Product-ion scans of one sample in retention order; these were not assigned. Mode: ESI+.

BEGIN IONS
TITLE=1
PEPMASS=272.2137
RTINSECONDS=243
159.070 999
270.186 919
184.076 602
172.076 450
185.083 399
175.064 168
160.072 138
186.092 132
173.084 130
198.090 111
158.062 80
168.082 79
188.069 73
162.057 53
146.063 50
199.099 49
183.075 46
144.045 43
174.059 38
170.062 32
189.076 30
END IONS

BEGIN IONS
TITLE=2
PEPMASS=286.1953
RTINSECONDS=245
159.070 999
175.064 670
184.076 542
198.093 540
172.075 446
158.061 267
162.054 252
188.071 206
160.071 192
199.094 160
186.065 146
176.069 145
183.070 142
202.087 129
147.069 127
185.082 115
200.074 107
240.137 107
174.057 104
132.048 99
212.107 95
284.204 94
146.064 78
145.051 71
226.119 68
144.046 66
189.080 63
170.064 57
END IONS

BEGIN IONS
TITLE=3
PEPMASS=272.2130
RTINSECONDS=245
270.186 999
159.069 788
172.077 519
184.077 519
185.085 302
198.091 159
186.093 142
175.062 130
173.081 120
160.075 87
158.063 73
168.081 59
199.097 46
188.071 42
162.056 34
174.063 34
END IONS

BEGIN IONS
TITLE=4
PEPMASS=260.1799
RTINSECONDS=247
175.065 999
147.069 159
188.072 152
176.069 126
146.061 126
186.058 41
189.078 35
END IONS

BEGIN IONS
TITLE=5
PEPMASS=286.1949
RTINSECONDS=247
159.069 999
198.093 672
175.065 574
184.076 541
158.063 405
183.070 325
188.073 310
172.077 302
162.056 278
199.100 202
146.059 192
202.087 185
212.111 150
160.074 145
240.138 126
270.182 114
176.073 113
168.085 111
174.059 101
145.054 98
186.075 89
268.173 80
185.083 79
189.081 74
214.123 73
129.066 60
173.075 59
200.105 58
END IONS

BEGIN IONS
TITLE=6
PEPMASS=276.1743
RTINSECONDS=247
274.183 999
175.064 710
188.072 199
202.086 175
159.069 165
273.208 120
186.092 119
172.078 103
160.069 97
176.068 87
162.055 64
146.061 57
147.071 43
189.071 42
178.053 38
200.112 35
174.056 33
END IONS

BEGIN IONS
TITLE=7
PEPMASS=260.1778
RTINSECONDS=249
175.066 999
147.070 171
188.073 162
146.062 124
176.069 99
189.079 31
END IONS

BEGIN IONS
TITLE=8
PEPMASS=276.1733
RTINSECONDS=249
175.064 999
274.183 971
159.070 264
172.075 172
273.205 157
188.071 116
176.069 99
146.061 98
147.064 86
202.086 85
186.093 71
148.068 48
160.067 38
189.079 38
178.047 33
161.085 31
173.081 31
END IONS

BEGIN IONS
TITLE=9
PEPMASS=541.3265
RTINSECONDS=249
286.180 999
282.148 882
270.187 272
283.140 251
272.178 241
260.172 214
287.181 179
285.170 165
395.486 131
451.476 127
146.030 117
277.165 100
290.067 96
537.396 96
303.106 90
401.211 83
280.197 79
273.210 76
345.129 76
212.111 72
284.181 72
397.250 72
270.982 69
282.018 45
END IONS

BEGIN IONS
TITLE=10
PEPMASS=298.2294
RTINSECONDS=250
172.076 999
159.067 492
296.210 169
253.184 101
228.137 98
160.075 92
158.058 86
200.115 83
162.052 80
212.111 77
226.120 77
185.090 74
188.076 74
199.107 74
146.084 68
173.086 68
210.094 68
120.058 65
176.071 65
196.070 65
202.095 65
145.061 62
240.142 59
184.076 56
186.093 53
END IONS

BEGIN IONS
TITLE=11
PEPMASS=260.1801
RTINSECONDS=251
175.065 999
147.069 166
188.072 135
146.062 129
176.068 89
189.077 39
END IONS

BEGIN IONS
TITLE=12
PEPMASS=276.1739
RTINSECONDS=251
274.183 999
175.064 842
159.069 150
188.071 141
147.071 135
176.068 119
146.063 114
202.090 111
273.205 93
160.072 70
187.097 61
186.091 56
162.057 51
189.077 41
178.056 33
173.082 31
158.064 31
END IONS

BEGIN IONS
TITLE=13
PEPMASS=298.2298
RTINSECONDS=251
159.069 999
172.078 693
173.084 589
186.088 515
184.076 462
160.077 350
165.117 306
162.052 246
198.085 246
283.193 246
296.194 246
158.068 239
211.100 239
171.926 231
102.968 224
155.086 224
227.127 224
176.041 216
181.071 186
202.113 186
228.099 171
216.093 164
236.129 149
END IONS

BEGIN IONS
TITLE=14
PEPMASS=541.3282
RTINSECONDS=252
270.186 999
272.205 347
286.178 297
284.194 133
261.167 95
256.169 92
271.198 92
422.003 92
159.104 84
397.250 84
336.060 75
357.166 75
173.082 72
258.158 72
274.181 72
282.153 72
372.101 72
146.061 69
252.121 69
278.068 69
395.993 69
219.083 66
437.182 66
273.194 49
END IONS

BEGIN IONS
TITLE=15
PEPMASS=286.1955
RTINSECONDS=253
184.077 999
198.093 966
159.069 708
172.077 475
175.065 467
183.070 359
185.082 345
158.061 284
162.057 236
212.108 228
146.061 211
199.099 209
188.070 190
240.141 183
160.073 181
186.063 172
174.057 144
176.068 136
226.126 120
156.082 118
202.089 94
213.114 88
173.080 85
214.116 82
130.068 71
144.047 71
171.073 70
154.065 66
END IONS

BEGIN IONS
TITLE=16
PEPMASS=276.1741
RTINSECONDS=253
175.064 999
274.182 629
188.071 179
202.088 159
176.065 145
146.062 114
159.068 83
147.069 73
189.077 63
174.055 55
230.117 41
203.094 34
273.207 34
178.052 34
162.058 31
END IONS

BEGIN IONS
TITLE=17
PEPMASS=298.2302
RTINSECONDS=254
172.077 999
159.070 664
296.203 463
228.137 168
198.086 164
158.060 154
183.071 137
186.062 127
214.126 127
199.090 117
171.058 111
170.059 101
137.008 94
173.085 94
160.070 91
188.067 87
216.106 87
175.058 84
185.072 80
174.089 77
162.060 70
210.092 70
285.030 70
130.071 67
196.079 67
235.033 67
245.096 67
END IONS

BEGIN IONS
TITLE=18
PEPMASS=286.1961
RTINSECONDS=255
198.092 999
184.077 727
159.069 540
158.061 325
172.077 267
185.082 238
183.068 237
175.063 224
186.061 204
199.096 168
162.056 154
176.071 140
240.139 121
188.071 114
160.075 110
212.107 109
146.059 97
156.082 71
196.077 71
210.091 64
226.123 63
130.065 63
284.201 61
174.058 54
132.047 54
200.079 53
171.069 46
197.085 43
END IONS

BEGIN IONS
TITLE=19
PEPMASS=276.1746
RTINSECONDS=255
175.064 999
274.184 875
202.087 198
159.069 179
188.072 158
147.069 145
146.062 137
176.068 116
172.078 67
189.077 57
160.071 50
186.090 49
273.208 48
162.057 37
187.096 36
203.091 35
END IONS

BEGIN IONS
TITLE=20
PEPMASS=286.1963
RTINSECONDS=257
198.093 999
159.070 967
184.076 804
172.077 475
158.061 359
162.056 348
183.069 303
175.064 282
212.109 269
185.083 247
199.097 174
174.057 165
188.072 155
160.076 154
146.059 144
240.138 102
226.125 93
147.071 88
156.080 85
130.065 79
144.046 71
173.082 70
170.066 59
186.071 57
284.202 57
200.099 54
268.171 50
176.067 46
END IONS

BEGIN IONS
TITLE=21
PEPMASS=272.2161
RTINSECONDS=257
270.188 999
159.070 938
184.078 737
172.078 529
185.084 324
160.073 130
186.091 126
173.083 110
198.093 91
175.064 87
168.084 67
130.066 57
158.061 43
END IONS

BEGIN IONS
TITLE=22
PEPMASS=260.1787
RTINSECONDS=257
175.064 999
186.056 821
258.151 573
188.072 255
146.061 211
187.058 195
147.067 166
176.069 126
200.074 79
202.088 66
174.057 64
189.076 57
201.080 47
172.074 41
133.055 32
190.086 30
END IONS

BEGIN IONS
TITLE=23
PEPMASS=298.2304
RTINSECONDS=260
159.070 999
172.076 994
296.206 316
173.083 250
160.075 200
175.060 114
143.095 101
146.061 99
187.089 86
184.085 83
212.106 83
177.079 81
200.070 81
198.098 78
196.083 76
210.092 76
228.102 73
116.055 71
157.012 71
185.076 68
186.089 66
230.163 66
199.098 63
202.086 63
201.090 61
176.063 58
268.052 58
168.153 56
END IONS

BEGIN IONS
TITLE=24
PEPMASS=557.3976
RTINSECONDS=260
270.187 999
272.203 786
286.182 659
288.197 302
271.190 195
284.203 74
287.185 70
298.221 57
289.206 54
273.206 53
373.849 45
198.090 37
162.052 34
160.078 33
301.189 33
END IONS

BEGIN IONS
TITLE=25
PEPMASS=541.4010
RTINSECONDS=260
270.187 999
272.203 635
271.186 230
273.203 85
274.191 37
END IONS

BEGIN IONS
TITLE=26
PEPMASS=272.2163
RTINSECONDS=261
159.070 999
270.187 881
184.077 713
172.078 541
185.084 325
173.082 141
186.090 114
160.074 111
168.082 68
198.091 59
158.063 36
175.063 35
END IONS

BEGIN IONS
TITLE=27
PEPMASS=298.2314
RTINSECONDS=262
159.069 999
172.076 682
173.080 203
160.072 146
296.203 140
176.069 104
130.063 102
198.087 99
146.061 79
157.052 77
212.108 75
175.058 74
185.078 66
184.075 61
204.066 61
116.048 57
186.086 57
202.109 57
281.265 57
199.062 56
84.047 52
147.064 52
158.056 52
68.019 49
188.085 47
161.088 45
200.124 45
144.042 43
END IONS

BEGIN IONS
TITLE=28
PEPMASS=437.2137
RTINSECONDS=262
289.014 999
303.114 701
173.098 680
83.051 574
304.139 446
261.167 425
END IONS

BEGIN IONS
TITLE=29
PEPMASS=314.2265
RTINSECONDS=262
172.080 999
159.069 761
175.061 683
197.079 490
198.092 425
312.204 413
161.079 406
188.073 393
173.079 367
160.069 322
199.098 322
184.071 303
298.218 290
146.029 258
174.055 258
212.111 239
158.060 226
208.119 226
284.148 219
157.084 206
208.211 206
149.073 180
157.020 174
176.063 174
217.115 174
238.131 174
296.331 168
224.121 161
END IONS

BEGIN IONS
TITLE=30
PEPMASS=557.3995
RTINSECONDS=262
270.185 999
272.202 782
286.182 735
288.196 350
271.187 131
159.071 88
287.190 73
273.209 63
289.194 63
272.305 39
284.195 38
174.063 35
END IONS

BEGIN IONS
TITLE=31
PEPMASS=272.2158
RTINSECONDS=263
159.070 999
270.188 755
184.078 541
172.077 537
185.084 281
160.073 124
175.065 105
186.090 102
173.083 100
198.093 60
168.083 55
158.061 44
188.073 31
END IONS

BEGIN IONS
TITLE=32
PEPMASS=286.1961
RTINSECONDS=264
159.070 999
198.093 591
184.077 513
172.076 452
175.065 350
162.057 302
186.087 232
158.061 210
183.069 158
188.071 147
212.109 122
199.098 118
185.083 115
146.059 100
240.139 99
200.104 97
160.075 91
284.200 81
226.124 59
173.081 56
268.170 52
171.068 50
174.058 50
270.185 46
202.088 45
176.071 44
130.068 43
147.069 42
END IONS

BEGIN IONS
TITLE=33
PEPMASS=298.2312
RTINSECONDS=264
159.070 999
172.075 761
296.210 217
210.087 193
184.077 171
214.115 129
198.096 126
160.073 93
175.058 88
84.099 52
144.043 52
161.079 52
130.063 50
202.077 50
171.058 49
188.058 49
265.034 49
173.073 44
186.088 42
187.089 42
216.110 42
105.035 41
146.064 41
156.079 41
158.067 41
174.051 41
194.093 41
209.086 41
END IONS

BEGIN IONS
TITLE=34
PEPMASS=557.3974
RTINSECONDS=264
270.187 999
286.181 920
272.200 838
288.200 746
287.184 293
271.191 152
273.205 102
162.057 58
289.199 58
284.204 53
212.111 37
179.880 36
159.067 35
164.013 34
283.139 34
299.091 34
360.185 33
172.068 32
END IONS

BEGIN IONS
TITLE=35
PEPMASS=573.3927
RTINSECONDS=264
286.182 999
288.197 621
287.186 225
289.199 84
273.210 39
END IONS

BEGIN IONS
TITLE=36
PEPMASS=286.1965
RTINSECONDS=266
159.070 999
198.092 657
184.077 554
172.077 331
175.064 281
162.056 252
158.060 246
186.087 218
183.069 196
185.082 152
160.073 114
199.098 112
188.071 97
212.107 88
240.139 86
174.056 71
146.062 67
176.069 62
226.124 58
173.083 56
145.053 55
202.088 50
284.204 47
156.082 47
130.067 44
270.188 44
147.069 42
200.101 41
END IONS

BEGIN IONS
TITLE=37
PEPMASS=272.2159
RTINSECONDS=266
159.070 999
270.189 849
184.077 569
172.077 563
185.084 286
186.089 168
160.073 135
175.063 130
173.081 113
198.093 87
168.082 86
188.071 43
199.097 42
183.068 38
158.061 34
END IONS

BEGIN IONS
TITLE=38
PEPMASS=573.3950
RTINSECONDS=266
286.182 999
288.196 512
287.183 130
289.199 87
159.071 41
END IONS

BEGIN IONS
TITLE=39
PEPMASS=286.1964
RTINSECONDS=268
159.070 999
198.093 753
184.077 619
172.077 415
175.064 348
162.057 279
158.062 245
186.085 205
185.084 177
183.070 164
199.097 149
188.071 124
176.070 114
240.140 112
146.063 98
160.074 97
212.108 96
174.056 90
226.125 78
147.069 67
173.083 65
284.203 56
130.067 50
202.087 42
156.081 41
200.101 35
144.046 34
270.182 33
END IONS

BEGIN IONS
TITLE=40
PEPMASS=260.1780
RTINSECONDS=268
175.066 999
147.071 417
188.071 273
176.070 184
146.060 132
186.058 113
159.067 110
258.151 110
189.077 96
187.057 88
200.069 60
190.083 52
131.076 45
151.134 45
173.081 42
177.071 39
160.078 36
174.056 36
202.077 36
168.931 35
END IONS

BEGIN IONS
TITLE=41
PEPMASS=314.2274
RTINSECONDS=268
159.069 999
158.063 648
184.077 508
175.063 436
172.077 317
312.203 310
160.075 205
212.111 205
174.056 191
176.069 181
226.120 160
196.084 153
198.094 147
156.079 143
146.053 140
209.086 130
132.041 119
173.077 116
185.078 116
224.111 116
186.079 112
227.041 112
162.055 109
199.099 109
142.068 106
216.108 106
188.071 102
218.046 102
END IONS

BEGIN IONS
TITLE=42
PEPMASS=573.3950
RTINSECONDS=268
286.182 999
288.197 501
287.186 185
289.199 62
198.092 42
272.207 34
END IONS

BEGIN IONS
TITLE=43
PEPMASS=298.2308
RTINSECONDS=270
159.070 999
172.078 841
296.202 324
173.082 196
160.074 174
184.078 128
199.098 118
210.094 96
242.152 61
188.076 54
197.088 54
198.097 46
186.081 44
145.050 43
185.086 42
168.087 41
175.058 41
125.018 39
214.130 39
183.065 37
226.120 36
162.059 32
196.078 31
212.116 30
END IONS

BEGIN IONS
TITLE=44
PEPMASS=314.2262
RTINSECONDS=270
159.073 999
186.090 537
184.075 513
188.070 435
176.073 361
175.064 345
198.093 317
172.079 298
185.083 294
202.087 286
199.089 243
173.081 219
312.207 215
158.061 212
210.090 208
213.124 204
162.059 200
160.078 196
196.087 192
167.089 157
225.105 141
129.070 137
177.079 137
212.111 137
146.053 125
203.093 118
139.008 110
214.097 110
END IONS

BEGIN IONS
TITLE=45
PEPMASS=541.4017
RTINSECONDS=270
270.187 999
272.203 906
271.189 157
273.205 67
END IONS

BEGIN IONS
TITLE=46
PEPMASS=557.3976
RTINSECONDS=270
270.188 999
272.202 950
286.181 717
288.197 313
271.190 180
273.206 134
287.184 131
284.202 105
289.199 79
185.083 61
285.209 51
END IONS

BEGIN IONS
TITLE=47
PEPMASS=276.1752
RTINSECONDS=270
273.207 999
274.202 932
175.065 428
160.074 239
173.080 181
159.070 164
161.075 151
188.076 85
202.089 80
146.061 58
174.080 55
172.078 50
147.070 33
189.079 33
148.068 32
END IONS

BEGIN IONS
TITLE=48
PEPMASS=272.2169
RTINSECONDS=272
159.071 999
172.078 536
270.188 514
184.078 464
185.084 214
173.084 126
160.074 110
186.091 82
168.082 42
198.093 32
END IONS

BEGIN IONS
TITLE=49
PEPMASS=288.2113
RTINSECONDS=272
159.069 999
175.064 602
286.183 467
172.076 336
162.057 219
186.088 212
198.092 178
188.072 160
158.061 147
160.073 123
146.062 117
270.187 105
176.067 99
147.069 83
200.103 75
173.081 71
189.078 60
184.078 60
199.098 56
187.090 51
214.120 47
202.086 43
144.047 43
183.069 40
174.056 39
185.086 38
130.067 36
END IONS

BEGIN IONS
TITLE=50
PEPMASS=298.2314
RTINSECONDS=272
172.076 999
159.068 516
173.084 230
296.206 195
160.074 194
186.090 144
198.093 116
158.062 76
130.063 72
183.066 71
200.106 64
210.090 63
145.057 56
185.088 55
184.082 49
196.073 47
187.097 43
211.101 43
174.085 42
188.078 40
175.058 38
146.064 36
177.045 32
225.107 32
END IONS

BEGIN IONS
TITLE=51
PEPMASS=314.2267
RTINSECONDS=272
184.077 999
159.070 934
158.061 469
162.059 422
185.085 368
175.066 363
172.079 304
176.073 278
216.105 275
296.208 270
160.075 257
196.071 234
312.198 201
202.087 193
174.060 188
198.091 185
173.078 167
183.068 157
210.092 157
188.070 142
186.085 136
222.095 136
231.122 111
240.142 108
217.107 98
117.067 93
212.104 90
247.036 85
END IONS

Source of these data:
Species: Pseudomonas aeruginosa
Mass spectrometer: microTOF LC
Sample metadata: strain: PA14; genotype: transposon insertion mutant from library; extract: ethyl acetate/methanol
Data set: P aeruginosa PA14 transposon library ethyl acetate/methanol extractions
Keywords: proteomics
Repository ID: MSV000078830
